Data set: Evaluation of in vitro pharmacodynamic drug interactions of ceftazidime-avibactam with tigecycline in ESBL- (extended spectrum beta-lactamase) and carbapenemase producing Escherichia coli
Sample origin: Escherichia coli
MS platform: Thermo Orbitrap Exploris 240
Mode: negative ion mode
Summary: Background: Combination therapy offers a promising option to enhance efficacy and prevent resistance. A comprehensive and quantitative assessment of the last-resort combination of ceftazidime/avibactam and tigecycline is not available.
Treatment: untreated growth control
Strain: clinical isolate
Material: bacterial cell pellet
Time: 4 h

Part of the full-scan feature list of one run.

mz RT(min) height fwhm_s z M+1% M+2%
745.5573 0.89 1.1e5 8 - - -
354.2038 0.89 9.1e4 6 - - -
271.1664 0.89 8.0e4 5 - - -
660.4607 0.91 1.1e6 6 1 40 -
676.4923 0.91 8.2e5 8 1 43 10
634.4451 0.91 5.7e5 5 1 31 -
691.5119 0.91 5.4e5 8 - - -
201.0257 0.91 2.7e5 6 - - -
76.4999 0.91 2.6e5 7 - - -
342.2402 0.91 1.4e5 6 - - -
632.4292 0.91 1.3e5 4 1 66 -
80.9479 0.91 9.8e4 7 - - -
259.1089 0.91 9.7e4 4 - - -
79.3906 0.91 9.3e4 7 - - -
73.6093 0.91 8.8e4 6 - - -
313.0996 0.91 8.4e4 4 - - -
712.4918 0.91 8.2e4 3 - - -
78.0572 0.92 7.6e5 6 - - -
79.6145 0.92 3.2e5 5 - - -
78.1687 0.92 2.5e5 7 - - -
191.0199 0.92 1.9e5 7 - - -
306.0767 0.92 1.7e5 6 - - -
217.0032 0.92 1.6e5 6 - - -
102.0561 0.92 7.8e4 11 - - -
802.5674 0.93 7.4e4 4 - - -
690.5068 0.94 1.1e6 8 - - -
756.5539 0.94 7.8e5 8 1 48 10
744.5469 0.94 3.0e5 8 - - -
133.0144 0.94 1.4e5 6 - - -
692.5141 0.94 1.3e5 6 - - -
79.7260 0.94 1.0e5 7 - - -
702.4750 0.94 8.7e4 7 - - -
106.0412 0.95 4.5e5 2 - - -
97.0408 0.95 1.1e5 2 - - -
641.0902 0.95 1.0e5 30 1 38 -
96.9698 0.95 9.4e4 8 - - -
136.8633 0.95 8.8e4 9 - - -
376.1651 0.96 2.8e5 8 - - -
378.1621 0.96 8.4e4 8 - - -
137.1047 0.96 7.9e4 16 - - -
118.9043 0.97 7.2e5 6 - - -
340.1881 0.97 3.8e5 7 1 18 -
249.1358 0.97 1.5e5 7 - - -
156.9910 0.98 2.5e5 24 - - -
141.0171 0.99 1.1e6 8 - - -
403.1840 0.99 8.9e4 6 - - -
141.0171 1.02 1.0e6 35 - - -
135.8950 1.04 1.2e5 19 - - -
158.9393 1.04 7.7e4 20 - - -
133.9919 1.05 9.5e4 19 - - -
136.8918 1.07 3.1e5 19 - - -
134.8948 1.08 1.0e6 19 - - -
106.0412 1.11 1.2e6 6 - - -
167.8369 1.12 4.9e5 5 - - -
173.8293 1.14 7.7e4 11 - - -
167.8369 1.16 5.9e5 8 - - -
169.8338 1.17 5.4e5 11 - - -
109.0408 1.17 3.3e5 7 - - -
68.0143 1.18 2.0e5 4 - - -
338.1978 1.18 1.0e5 11 - - -
171.8321 1.19 2.0e5 9 - - -
133.0521 1.21 1.9e5 6 - - -
194.9060 1.24 3.2e5 9 - - -
160.9357 1.24 1.1e5 9 - - -
100.9337 1.27 2.8e5 19 - - -
253.1115 1.27 2.1e5 4 - - -
130.9443 1.27 2.0e5 20 - - -
328.1689 1.27 1.8e5 11 - - -
186.9738 1.27 8.0e4 5 - - -
174.9550 1.27 7.9e4 7 - - -
172.9581 1.28 1.2e6 11 - - -
154.9476 1.28 3.0e5 12 - - -
293.8913 1.28 1.8e5 6 - - -
208.9348 1.28 1.5e5 14 - - -
173.9577 1.28 1.2e5 14 - - -
294.8884 1.28 1.2e5 10 - - -
784.5103 1.28 1.1e5 16 - - -
79.6146 1.28 1.1e5 5 - - -
312.8991 1.28 9.2e4 12 - - -
109.0408 1.29 2.0e6 7 1 6 -
91.0302 1.29 2.0e6 7 - - -
131.0365 1.29 1.6e6 7 - - -
132.0569 1.29 1.3e6 7 - - -
130.0412 1.29 1.2e6 7 - - -
122.0361 1.29 8.0e5 7 - - -
97.0408 1.29 7.8e5 5 - - -
136.0518 1.29 6.7e5 7 - - -
82.0299 1.29 5.8e5 7 - - -
179.0384 1.29 4.7e5 24 - - -
292.9461 1.29 2.2e5 14 - - -
166.9839 1.29 1.2e5 20 - - -
316.9823 1.29 1.1e5 9 - - -
113.0358 1.29 8.7e4 5 - - -
133.0521 1.30 1.6e6 3 - - -
120.0568 1.30 1.3e6 7 - - -
105.0460 1.30 4.7e5 7 - - -
150.0674 1.30 4.0e5 7 - - -
177.0783 1.30 3.9e5 11 - - -
146.0725 1.30 2.2e5 7 - - -
117.0207 1.30 1.9e5 4 - - -
136.9914 1.30 1.7e5 22 - - -
293.1798 1.30 1.6e5 6 - - -
234.9216 1.30 1.5e5 14 - - -
156.9988 1.30 1.2e5 17 - - -
176.0467 1.30 8.4e4 4 - - -
374.8950 1.30 8.2e4 9 - - -
111.0565 1.30 7.4e4 6 - - -
166.0623 1.30 7.3e4 11 - - -
69.0095 1.31 6.4e5 4 - - -
108.0204 1.31 5.5e5 6 - - -
310.9023 1.31 5.4e5 11 - - -
148.0518 1.31 5.3e5 7 - - -
110.0361 1.31 4.0e5 6 - - -
340.2037 1.31 4.0e5 12 - - -
185.1549 1.31 3.3e5 22 - - -
166.0545 1.31 3.1e5 22 - - -
334.9388 1.31 3.0e5 10 1 19 -
84.0285 1.31 3.0e5 6 - - -
100.9994 1.31 2.4e5 3 - - -
137.0358 1.31 2.0e5 5 - - -
98.0361 1.31 1.5e5 7 - - -
140.0467 1.31 1.5e5 4 - - -
221.0309 1.31 1.4e5 16 - - -
341.1962 1.31 1.3e5 12 - - -
150.0310 1.31 1.3e5 2 - - -
314.9281 1.31 1.3e5 11 - - -
186.1138 1.31 1.2e5 24 - - -
115.0514 1.31 1.2e5 7 - - -
97.0044 1.31 1.2e5 3 - - -
152.0467 1.31 1.1e5 12 - - -
311.9018 1.31 1.1e5 13 - - -
74.0248 1.31 1.1e5 6 - - -
266.1515 1.31 1.1e5 21 - - -
121.0297 1.31 1.0e5 14 - - -
353.2166 1.31 1.0e5 10 - - -
123.0202 1.31 1.0e5 4 - - -
151.0627 1.31 9.8e4 5 - - -
139.0515 1.31 9.7e4 16 - - -
648.4608 1.31 9.5e4 12 - - -
420.9759 1.31 9.1e4 9 - - -
127.0513 1.31 8.0e4 4 - - -
135.0565 1.31 8.0e4 6 - - -
249.1498 1.31 7.4e4 11 - - -
232.9248 1.32 1.3e6 13 - - -
256.9613 1.32 1.1e6 12 - - -
90.0098 1.32 8.5e5 6 - - -
99.0201 1.32 7.9e5 4 - - -
196.9945 1.32 5.2e5 14 - - -
94.9807 1.32 4.6e5 20 - - -
138.0674 1.32 3.7e5 7 - - -
309.1749 1.32 2.1e5 11 - - -
233.9245 1.32 2.1e5 11 - - -
397.2271 1.32 1.1e5 18 - - -
330.1658 1.32 7.5e4 11 - - -
133.0521 1.33 1.9e6 4 - - -
118.0412 1.33 1.2e6 7 - - -
292.8917 1.33 5.9e5 10 - - -
104.0256 1.33 4.7e5 5 - - -
144.0569 1.33 4.1e5 12 - - -
162.0675 1.33 2.9e5 12 - - -
257.9607 1.33 1.4e5 11 - - -
337.2057 1.33 1.1e5 19 - - -
219.1027 1.33 8.4e4 5 - - -
342.9983 1.33 8.1e4 15 - - -
170.0726 1.33 7.3e4 8 - - -
339.2003 1.34 2.0e6 15 - - -
352.2136 1.34 3.0e5 33 - - -
106.0563 1.34 3.0e5 5 - - -
351.2214 1.34 2.8e5 16 1 22 -
106.0267 1.34 2.2e5 5 - - -
379.2528 1.34 1.5e5 17 - - -
258.9580 1.34 1.1e5 12 - - -
265.1480 1.35 8.2e5 21 - - -
119.0171 1.35 7.9e5 20 - - -
223.0285 1.35 9.7e4 26 - - -
299.0083 1.35 8.1e4 8 - - -
147.0678 1.36 1.0e6 7 - - -
96.0568 1.36 4.3e5 7 - - -
134.0599 1.36 3.2e5 16 - - -
278.1160 1.36 2.6e5 3 - - -
204.0892 1.36 2.4e5 11 - - -
251.1052 1.36 2.3e5 7 - - -
191.0940 1.36 1.7e5 12 - - -
230.1049 1.36 1.6e5 5 - - -
255.1002 1.36 1.6e5 8 - - -
293.1272 1.36 1.5e5 8 - - -
187.0820 1.36 1.3e5 7 - - -
276.1004 1.36 1.3e5 6 - - -
291.1114 1.36 1.2e5 6 - - -
164.0832 1.36 1.2e5 13 - - -
133.0602 1.36 1.2e5 16 - - -
249.0895 1.36 1.2e5 10 - - -
280.1318 1.36 1.1e5 8 - - -
228.1005 1.36 1.1e5 8 - - -
214.0930 1.36 1.1e5 9 - - -
226.1101 1.36 1.1e5 4 - - -
172.0712 1.36 1.1e5 23 - - -
64.0193 1.36 1.1e5 9 - - -
215.1051 1.36 1.0e5 9 - - -
173.0664 1.36 9.6e4 8 - - -
